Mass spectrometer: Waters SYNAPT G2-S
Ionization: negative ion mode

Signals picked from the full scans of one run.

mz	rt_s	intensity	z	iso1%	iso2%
272.956	33	1.6e5	1	25	26
158.977	33	4.6e4	1	14	10
114.988	33	1.1e4	-	-	-
164.934	35	2.7e4	-	-	-
120.944	35	6.5e3	-	-	-
136.939	35	6.0e3	-	-	-
238.877	36	1.0e4	-	-	-
307.148	37	6.7e3	-	-	-
251.050	37	5.3e3	-	-	-
195.050	38	5.2e4	-	-	-
124.007	38	2.1e4	1	3	-
149.045	40	1.3e5	-	-	-
179.055	40	5.7e4	1	5	-
161.045	40	1.1e4	-	-	-
131.034	40	9.3e3	-	-	-
155.045	40	6.2e3	-	-	-
377.081	41	5.5e4	1	10	30
341.105	41	4.5e4	1	11	-
133.013	41	3.3e4	-	-	-
439.079	41	3.3e4	-	-	-
115.003	41	2.0e4	1	5	-
154.998	41	1.1e4	1	5	-
166.017	42	2.0e5	1	4	3
539.130	42	6.6e3	-	-	-
601.126	42	5.9e3	-	-	-
209.028	42	5.5e3	-	-	-
196.027	43	2.5e4	-	-	-
145.013	43	2.3e4	-	-	-
271.988	43	1.7e4	-	-	-
351.094	43	6.1e3	-	-	-
224.022	44	1.3e4	1	8	-
101.024	44	6.5e3	1	7	-
191.019	46	1.9e6	1	5	1
111.008	46	1.0e6	1	3	-
254.980	47	1.3e5	1	5	-
173.008	47	7.6e4	1	5	-
175.024	47	3.0e4	1	6	-
420.997	47	1.1e4	1	14	10
130.998	47	1.0e4	1	4	-
383.042	47	5.9e3	1	15	6
405.023	48	1.6e4	1	12	3
129.019	49	5.4e4	1	5	1
467.085	49	1.6e4	1	21	-
147.029	50	2.9e4	1	5	-
217.034	50	1.3e4	1	8	-
199.024	50	7.7e3	-	-	-
155.034	50	6.4e3	-	-	-
243.060	51	7.0e4	-	-	-
153.030	51	3.3e4	-	-	-
257.112	51	5.9e3	-	-	-
424.044	51	5.3e3	-	-	-
167.020	52	1.6e5	-	-	-
177.039	53	1.3e4	-	-	-
175.981	53	6.9e3	-	-	-
388.033	53	5.7e3	-	-	-
369.100	53	5.0e3	-	-	-
203.996	54	3.8e4	-	-	-
293.031	54	2.5e4	-	-	-
287.038	54	5.1e3	-	-	-
249.005	55	2.4e4	-	-	-
343.075	55	1.1e4	-	-	-
205.034	55	9.0e3	-	-	-
188.055	55	8.6e3	-	-	-
173.008	57	5.1e4	1	5	1
129.019	57	4.6e4	1	5	-
263.999	57	9.0e3	-	-	-
351.053	58	7.0e3	1	13	3
191.019	59	1.4e5	-	-	-
159.029	61	3.6e4	1	7	-
249.005	61	3.2e4	1	7	-
188.055	61	3.1e4	1	7	-
344.037	61	2.0e4	1	11	-
115.039	61	1.4e4	1	7	-
128.035	61	1.0e4	-	-	-
220.975	61	8.3e3	-	-	-
170.045	61	5.9e3	-	-	-
147.029	62	2.1e4	-	-	-
455.081	62	6.1e3	1	20	-
205.034	63	3.1e4	1	7	-
125.024	63	1.4e4	1	6	-
359.095	63	1.3e4	1	15	-
285.059	63	9.8e3	1	12	-
187.024	63	6.6e3	-	-	-
222.991	64	2.0e5	-	-	-
330.080	64	1.0e4	1	13	-
260.022	65	1.0e5	1	10	-
157.013	65	5.3e4	1	6	-
175.024	65	2.9e4	1	7	-
113.024	65	5.3e3	1	8	-
269.123	66	7.6e4	1	10	-
317.048	66	8.1e3	-	-	-
147.029	68	3.9e4	1	7	1
245.112	68	1.4e4	1	9	-
117.019	68	7.1e3	-	-	-
174.076	68	7.1e3	-	-	-
263.021	69	4.3e4	1	9	-
303.027	69	3.0e4	1	11	-
481.064	69	7.9e3	-	-	-
142.050	69	5.8e3	-	-	-
250.057	70	8.2e3	-	-	-
135.056	70	6.0e3	-	-	-
507.129	71	8.8e3	-	-	-
524.105	71	8.3e3	1	24	-
159.029	71	5.3e3	1	7	-
192.980	72	2.3e4	-	-	-
245.112	72	1.2e4	1	13	-
267.106	72	8.3e3	-	-	-
359.070	72	5.5e3	1	13	-
381.009	73	5.6e4	1	10	2
205.034	73	1.0e4	1	7	-
440.078	73	8.3e3	-	-	-
301.054	73	7.9e3	1	15	-
125.024	73	6.6e3	-	-	-
319.064	73	6.0e3	-	-	-
265.117	74	1.6e5	1	10	1
222.990	74	5.3e3	-	-	-
227.066	75	1.1e4	-	-	-
308.078	75	6.8e3	1	10	-
162.022	75	5.1e3	1	8	7
279.993	76	3.0e5	-	-	-
324.069	76	6.7e4	1	13	-
161.045	76	6.5e4	1	6	-
143.034	76	1.0e4	1	7	-
263.075	76	6.2e3	-	-	-
424.033	77	8.2e4	-	-	-
234.006	77	5.9e3	-	-	-
173.008	79	9.7e3	1	7	-
218.996	79	8.5e3	1	8	-
244.997	79	5.9e3	1	13	-
267.071	80	1.0e4	-	-	-
129.019	80	7.4e3	1	6	-
328.042	81	1.4e4	1	15	-
204.980	82	6.4e5	1	5	3
188.001	82	8.2e4	1	6	-
125.024	82	5.6e4	1	6	1
432.946	82	7.1e3	-	-	-
234.990	83	9.5e3	1	9	-
279.993	83	7.2e3	-	-	-
319.064	84	5.2e4	1	12	3
205.034	85	7.1e3	-	-	-
215.102	86	6.4e4	1	8	-
413.104	86	9.4e3	1	20	-
173.092	86	8.2e3	-	-	-
395.025	87	3.2e4	1	14	-
182.045	87	1.6e4	-	-	-
138.055	87	7.8e3	-	-	-
263.021	87	5.5e3	-	-	-
218.996	87	5.4e3	-	-	-
417.006	87	5.3e3	1	12	-
216.086	88	6.9e3	1	14	-
174.076	88	5.8e3	1	7	-
204.980	90	7.4e4	1	7	-
237.089	90	1.2e4	-	-	-
194.048	90	8.3e3	1	9	-
188.001	90	5.3e3	-	-	-
464.106	91	1.3e4	1	18	-
230.113	92	3.2e4	-	-	-
277.000	92	1.5e4	-	-	-
187.107	92	1.0e4	-	-	-
289.054	92	7.3e3	1	9	3
213.087	92	5.8e3	-	-	-
265.090	92	5.3e3	1	12	-
258.989	93	1.5e5	1	9	4
142.050	93	8.7e3	-	-	-
280.971	93	7.6e3	1	12	-
187.006	93	6.9e3	-	-	-
296.944	93	6.1e3	1	11	12
191.019	93	6.0e3	1	9	-
215.000	93	5.9e3	-	-	-
268.047	94	9.9e3	-	-	-
218.995	95	5.0e4	-	-	-
220.974	95	5.7e3	-	-	-
162.022	95	5.0e3	-	-	-
211.036	96	1.1e4	-	-	-
315.069	96	7.7e3	-	-	-
252.053	96	6.7e3	-	-	-
283.066	97	7.5e4	-	-	-
202.071	97	7.0e4	-	-	-
204.980	97	6.3e4	1	6	4
325.104	97	2.1e4	-	-	-
336.069	97	1.6e4	1	17	-
151.025	97	1.0e4	-	-	-
263.021	97	7.4e3	-	-	-
246.990	97	7.2e3	-	-	-
258.006	97	5.7e3	-	-	-
147.065	98	1.9e4	-	-	-
131.034	99	1.7e4	-	-	-
111.008	99	1.4e4	-	-	-
205.034	99	1.3e4	-	-	-
270.107	99	1.1e4	-	-	-
264.052	99	8.6e3	1	13	-
288.117	99	6.4e3	-	-	-
253.081	99	6.3e3	-	-	-
215.102	101	7.2e4	-	-	-
173.092	101	1.1e4	-	-	-
301.054	102	8.0e5	-	-	-
381.009	102	1.9e5	1	10	5
203.000	102	4.5e4	-	-	-
232.974	102	3.4e4	1	7	-
227.996	102	2.6e4	-	-	-
